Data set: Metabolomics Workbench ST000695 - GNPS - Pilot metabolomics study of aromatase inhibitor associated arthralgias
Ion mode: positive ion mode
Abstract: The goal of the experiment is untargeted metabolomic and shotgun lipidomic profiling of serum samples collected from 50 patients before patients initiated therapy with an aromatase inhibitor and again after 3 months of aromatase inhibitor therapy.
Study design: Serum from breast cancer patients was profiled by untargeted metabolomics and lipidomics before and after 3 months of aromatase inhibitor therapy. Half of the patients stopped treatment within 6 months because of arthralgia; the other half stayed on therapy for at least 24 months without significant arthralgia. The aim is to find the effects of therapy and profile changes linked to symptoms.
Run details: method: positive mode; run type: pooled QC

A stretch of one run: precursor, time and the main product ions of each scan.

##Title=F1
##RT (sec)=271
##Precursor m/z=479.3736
#m/z,relative abundance (%)
73.0479,4
207.0318,12
208.0331,10
221.0842,13
222.0850,12
223.0644,16
224.0645,15
225.0414,4
226.0426,3
240.0930,2
265.0221,3
266.0208,3
266.9995,12
267.9993,17
281.0512,33
282.0518,53
285.0106,2
286.0085,3
297.0833,14
298.0833,23
299.0631,4
300.0634,6
355.0699,20
356.0705,73
371.1002,24
372.1025,100
462.1511,3

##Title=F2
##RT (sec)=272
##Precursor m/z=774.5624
#m/z,relative abundance (%)
184.0729,26
756.5504,100
774.5585,72

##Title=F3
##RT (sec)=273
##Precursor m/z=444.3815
#m/z,relative abundance (%)
57.0743,3
59.0613,74
156.1338,10
166.1028,5
174.1467,16
311.2953,100
315.1705,14
338.3314,15
347.3159,30
352.3901,22
409.3340,24
426.3513,66
427.2888,16
427.3126,41
427.3573,25

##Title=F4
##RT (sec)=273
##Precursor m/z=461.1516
#m/z,relative abundance (%)
59.0606,24
125.1469,6
149.0569,11
159.0821,7
177.0546,51
179.0709,14
195.0318,37
281.0489,4
296.9071,18
347.3165,5
365.1773,10
401.1985,11
419.3456,16
425.3305,22
443.3586,100
444.3095,52

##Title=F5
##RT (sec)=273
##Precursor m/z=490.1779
#m/z,relative abundance (%)
100.1138,6
195.0381,3
207.0301,44
223.0514,6
223.0622,18
225.0466,13
266.9882,10
267.0045,30
281.0506,80
297.0804,29
299.0656,15
341.0261,9
355.0675,98
371.1011,100
371.1230,4
383.0935,2
473.1336,8
490.1725,52

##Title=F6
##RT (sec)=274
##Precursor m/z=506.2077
#m/z,relative abundance (%)
195.0348,41
226.9551,21
279.0980,3
311.1383,9
321.0228,3
321.0393,15
335.1776,12
377.0890,38
433.1588,55
465.1544,6
465.1837,83
489.2190,57
489.2496,18
506.2041,100

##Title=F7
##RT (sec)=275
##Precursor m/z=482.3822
#m/z,relative abundance (%)
85.1025,2
89.0630,12
115.0746,3
133.0641,30
133.0855,14
177.0910,100
177.1151,4
195.0264,2
209.0268,3
223.0663,5
225.0658,4
226.0642,2
239.1433,4
270.9929,2
283.0513,9
283.1634,79
285.0509,7
314.2506,2
359.0615,6
359.0821,4
374.0991,6
375.1052,10
422.1902,5
422.3540,3
437.3408,3
441.2937,3
441.3092,8
447.4259,4
465.1501,3
465.3722,36

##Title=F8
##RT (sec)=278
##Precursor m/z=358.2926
#m/z,relative abundance (%)
57.0703,5
71.0890,3
81.0773,3
117.0174,4
152.0603,4
228.0955,3
229.0439,4
229.1410,14
229.1614,2
255.1205,4
256.9648,18
265.0655,5
323.3211,3
340.0020,4
340.2167,5
341.0947,100
341.1702,5
341.3546,35
342.1628,4

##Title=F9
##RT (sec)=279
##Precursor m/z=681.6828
#m/z,relative abundance (%)
59.0633,15
237.0846,3
253.0956,3
344.3499,100
377.0919,4
552.3295,9
621.2860,5
621.3117,49
623.3513,6
664.3756,6
664.4456,23
681.6836,21

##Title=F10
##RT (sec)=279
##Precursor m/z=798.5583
#m/z,relative abundance (%)
184.0728,25
780.5486,100
798.5591,79

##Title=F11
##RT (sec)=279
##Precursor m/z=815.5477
#m/z,relative abundance (%)
116.9679,5
134.9798,1
184.0732,9
195.0362,57
219.1735,42
233.1562,9
234.0929,3
334.1764,8
362.1701,4
428.3639,2
478.3810,1
552.3214,3
552.3560,3
770.5039,6
770.5240,1
780.5032,12
797.5437,8
798.4992,11
815.5529,100

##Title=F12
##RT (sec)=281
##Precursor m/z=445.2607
#m/z,relative abundance (%)
59.0686,4
97.1053,3
98.0980,5
104.9911,3
164.9813,7
165.0889,6
167.0704,9
178.9998,15
180.9807,10
194.9929,5
195.0399,9
247.0630,8
265.0696,2
265.0800,3
268.2859,3
312.2783,2
410.3611,7
427.2499,100
427.3476,4
428.3089,5
428.3481,17
428.3775,11

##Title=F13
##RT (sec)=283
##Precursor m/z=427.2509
#m/z,relative abundance (%)
101.0611,1
162.9775,1
164.9838,9
175.1335,2
178.9991,18
179.1807,1
180.9777,5
194.9953,5
195.0073,3
195.0432,1
197.0153,2
219.0292,1
247.0630,15
261.0800,2
263.0613,7
265.0801,2
324.3313,3
329.1398,2
410.2744,7
410.4001,1
427.2523,100

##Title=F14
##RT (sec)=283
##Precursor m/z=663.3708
#m/z,relative abundance (%)
59.0627,5
184.0723,4
326.3446,2
542.9374,2
605.3173,20
663.3690,100

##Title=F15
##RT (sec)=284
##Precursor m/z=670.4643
#m/z,relative abundance (%)
59.0678,1
119.0851,9
195.0344,1
239.2288,2
239.2418,5
283.2687,2
385.2959,15
487.3431,3
491.3421,1
505.3351,1
505.3613,16
515.4856,7
610.3565,3
621.3135,2
625.3498,4
625.3991,16
625.4232,9
635.3598,1
653.2877,2
653.4302,5
670.4724,100

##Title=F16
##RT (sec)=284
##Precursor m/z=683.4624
#m/z,relative abundance (%)
59.0619,8
184.0841,1
195.0378,4
242.1956,1
336.1901,2
377.0914,1
494.3923,1
500.4516,1
510.1785,2
511.1949,1
563.2883,1
566.2459,1
566.2650,1
567.2335,1
610.2867,1
622.3093,1
622.3243,2
623.3131,16
623.3555,1
623.4324,2
624.4304,1
624.4429,1
666.3360,2
666.3585,1
666.4642,1
666.4788,2
683.4622,100

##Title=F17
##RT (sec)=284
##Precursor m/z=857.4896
#m/z,relative abundance (%)
195.0368,3
219.1746,7
237.0832,11
275.0852,9
318.0894,3
361.0961,8
579.2617,13
797.4280,100
857.4860,82

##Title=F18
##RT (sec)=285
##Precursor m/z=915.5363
#m/z,relative abundance (%)
195.0351,3
219.1728,7
237.0830,18
275.0839,8
295.1362,15
318.0872,2
361.0980,9
579.2494,4
579.2773,3
621.3228,4
679.3767,3
797.4277,88
853.2859,2
855.2802,3
855.3093,3
857.3887,4
857.4819,100
915.5350,44

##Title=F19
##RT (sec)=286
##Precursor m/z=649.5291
#m/z,relative abundance (%)
124.9981,1
184.0737,51
643.2905,20
643.3183,6
649.5241,100

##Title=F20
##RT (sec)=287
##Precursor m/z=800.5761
#m/z,relative abundance (%)
184.0734,21
782.5651,100
800.5698,70

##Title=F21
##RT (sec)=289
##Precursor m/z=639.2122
#m/z,relative abundance (%)
215.1433,3
223.0521,7
224.0554,4
271.2057,6
272.2094,7
279.1147,9
280.1181,7
335.1772,10
336.1808,11
397.0595,3
398.0638,2
453.1225,10
454.1260,13
509.1841,25
510.1869,31
565.2469,14
566.2490,40
620.3173,3
621.3090,18
622.3104,100
623.9456,4

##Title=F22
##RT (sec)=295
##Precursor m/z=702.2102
#m/z,relative abundance (%)
73.0476,2
184.0741,14
207.0317,4
223.0636,16
266.9971,11
271.2082,2
279.1103,2
281.0515,18
285.0082,2
297.0821,11
299.0591,3
315.0911,2
341.0168,30
355.0696,66
359.0280,4
371.1010,59
389.1107,2
397.0630,2
415.0401,2
429.0883,48
445.1186,41
453.1225,6
463.1350,2
503.1111,3
509.1826,8
519.1345,5
565.2451,3
621.3103,7
643.2899,25
644.2943,34
651.1297,5
667.1783,15
683.2270,4
685.1741,2
685.2325,5
702.2126,100

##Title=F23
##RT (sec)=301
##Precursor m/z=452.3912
#m/z,relative abundance (%)
85.1000,14
177.1155,5
210.1560,40
239.1480,80
258.2838,27
372.2581,22
417.3260,8
435.3576,50
435.3768,62
452.3914,100

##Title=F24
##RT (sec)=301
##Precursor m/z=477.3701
#m/z,relative abundance (%)
59.0631,71
195.0375,19
223.0562,5
271.2002,8
279.1129,3
335.1756,25
361.0916,3
374.9916,3
375.1966,9
417.1582,41
417.1891,6
459.3570,7
477.3640,100

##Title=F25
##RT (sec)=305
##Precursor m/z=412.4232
#m/z,relative abundance (%)
59.0630,100
87.0460,14
117.0851,3
117.0935,3
119.0888,4
150.0274,3
195.0426,2
208.8732,4
218.0167,4
232.9811,10
233.1747,5
274.9305,10
293.0013,7
293.0164,4
308.2395,3
310.9749,4
311.0110,6
334.9491,5
352.0405,11
377.1948,5
377.3510,5
395.2626,36
395.2862,5
395.3780,19
412.4259,87

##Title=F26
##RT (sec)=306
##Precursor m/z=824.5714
#m/z,relative abundance (%)
184.0732,16
806.5693,61
824.5774,100

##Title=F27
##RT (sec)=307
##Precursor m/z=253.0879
#m/z,relative abundance (%)
59.0629,44
114.9531,2
116.9685,61
134.9814,5
195.0360,100
236.1771,2
253.0892,14

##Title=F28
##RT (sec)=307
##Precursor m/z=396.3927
#m/z,relative abundance (%)
55.0597,8
58.8931,2
59.0624,100
71.0872,9
101.0616,18
113.1276,6
117.0908,2
119.0753,2
121.0253,3
149.0226,73
152.1008,4
195.0414,3
249.0710,12
261.1532,5
336.0619,6
361.2430,3
379.2102,38
379.2570,7
379.3014,3
379.3234,7

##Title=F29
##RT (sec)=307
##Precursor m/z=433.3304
#m/z,relative abundance (%)
57.0718,2
71.0881,21
85.1014,20
89.0578,5
99.1175,2
119.0841,14
120.0854,4
127.1552,20
129.0508,6
135.0798,11
141.1660,6
149.0236,57
151.0739,4
155.0610,6
155.0746,14
167.0343,9
195.0322,12
195.0443,3
197.0372,7
232.9780,5
275.1546,19
415.3620,10
416.2126,29
416.2220,7
416.2397,10
416.2599,3
433.3270,100

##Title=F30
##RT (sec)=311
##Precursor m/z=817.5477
#m/z,relative abundance (%)
163.1120,5
179.1061,5
184.0748,3
195.0369,2
219.1751,16
308.1263,1
346.1773,1
364.1854,3
470.2295,8
475.2646,1
503.2960,2
526.2907,7
576.2668,8
582.3571,2
632.3317,15
638.4424,2
688.3940,46
697.5287,3
713.4866,4
731.4956,2
744.4573,19
757.5338,2
757.5620,3
759.5607,1
759.5925,1
800.5217,10
817.5475,100

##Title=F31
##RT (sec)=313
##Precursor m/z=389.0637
#m/z,relative abundance (%)
116.9684,27
134.9783,4
152.9890,2
195.0363,100
371.0549,19
389.0653,7

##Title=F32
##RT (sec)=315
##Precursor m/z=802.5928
#m/z,relative abundance (%)
184.0732,22
608.4631,3
784.5841,100
802.5902,79

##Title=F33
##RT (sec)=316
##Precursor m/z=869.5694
#m/z,relative abundance (%)
184.0741,19
675.5394,100
869.5714,23

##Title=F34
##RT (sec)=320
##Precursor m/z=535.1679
#m/z,relative abundance (%)
195.0352,100
223.0616,42
256.9589,5
281.0439,44
281.0551,27
355.0607,23
371.1003,12
429.1005,25
445.1206,19
475.3054,20

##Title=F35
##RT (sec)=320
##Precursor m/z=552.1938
#m/z,relative abundance (%)
73.0485,3
147.0666,3
191.0014,3
207.0323,45
209.0121,4
221.0857,3
223.0636,100
225.0442,17
265.0195,5
266.9984,8
281.0510,61
297.0791,7
299.0595,8
313.1124,20
315.0938,3
324.9875,3
341.0177,31
355.0706,37
359.0310,3
371.1017,22
429.0886,47
445.1197,63
517.1600,4
535.1692,19
552.1970,34

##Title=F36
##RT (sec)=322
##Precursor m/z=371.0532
#m/z,relative abundance (%)
59.0635,11
95.0860,2
111.1171,2
116.9673,33
118.9193,5
129.0630,2
130.9829,2
134.9770,6
162.9487,16
180.9573,6
184.8542,3
195.0371,72
222.0190,2
239.1524,2
240.0316,2
262.2535,8
267.0174,7
268.2623,12
268.9450,5
286.9594,11
310.9806,5
311.0009,15
313.1721,2
329.0089,19
353.3462,2
354.3365,11
355.0786,7
355.7592,2
361.7532,23
362.2518,2
371.0540,100

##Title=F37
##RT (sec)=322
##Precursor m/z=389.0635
#m/z,relative abundance (%)
116.9681,27
134.9784,4
195.0360,100
371.0526,18
389.0641,7

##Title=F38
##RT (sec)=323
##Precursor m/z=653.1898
#m/z,relative abundance (%)
59.0633,35
119.0825,1
159.0860,3
159.1519,1
184.0622,3
459.4307,10
556.4331,8
585.1741,15
585.1902,2
593.0883,9
612.1698,11
635.4876,2
636.3925,7
636.5590,2
653.1892,100

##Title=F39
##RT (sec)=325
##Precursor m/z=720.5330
#m/z,relative abundance (%)
100.1120,3
184.0726,8
500.4845,11
518.5052,4
621.3458,82
690.9980,11
720.5349,100

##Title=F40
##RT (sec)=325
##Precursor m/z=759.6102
#m/z,relative abundance (%)
184.0731,24
701.5589,100
